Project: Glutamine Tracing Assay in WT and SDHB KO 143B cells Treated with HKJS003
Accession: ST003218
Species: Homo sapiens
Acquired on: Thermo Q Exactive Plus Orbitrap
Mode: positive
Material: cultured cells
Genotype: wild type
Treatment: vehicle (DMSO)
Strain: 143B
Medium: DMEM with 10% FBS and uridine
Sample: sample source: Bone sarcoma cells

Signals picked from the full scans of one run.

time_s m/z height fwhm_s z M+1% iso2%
210 101.116 3.6e4 64 - - -
211 132.102 3.5e5 19 - - -
211 478.108 9.8e4 39 - - -
211 176.038 5.1e4 22 - - -
211 215.158 4.8e4 138 - - -
211 104.037 3.6e4 54 - - -
211 83.086 3.5e4 79 - - -
211 81.070 3.0e4 7 - - -
211 502.374 2.8e4 23 - - -
213 130.154 7.8e4 20 - - -
213 119.049 6.9e4 32 - - -
213 188.092 4.7e4 20 - - -
213 261.121 3.6e4 47 - - -
213 241.216 3.2e4 23 - - -
213 165.102 3.2e4 31 - - -
214 179.120 6.2e4 50 - - -
214 84.064 3.2e4 38 - - -
214 151.035 2.9e4 23 - - -
214 981.278 2.8e4 13 - - -
214 133.064 2.6e4 12 - - -
216 118.091 4.9e4 63 - - -
216 92.058 2.9e4 20 - - -
216 205.017 2.7e4 15 - - -
217 458.121 5.0e4 50 - - -
217 170.129 3.0e4 31 - - -
217 533.443 2.8e4 13 - - -
217 306.300 2.3e4 19 - - -
219 247.173 1.0e5 26 - - -
219 200.201 3.5e4 13 - - -
219 980.278 3.3e4 13 - - -
219 127.050 2.1e4 10 - - -
220 237.185 3.8e4 28 - - -
220 149.082 3.6e4 26 - - -
220 89.108 2.9e4 29 - - -
220 197.103 2.3e4 15 - - -
221 178.132 7.9e4 20 - - -
221 153.077 3.9e4 26 - - -
221 198.113 2.9e4 22 - - -
221 680.480 2.3e4 9 - - -
223 139.050 2.7e5 23 - - -
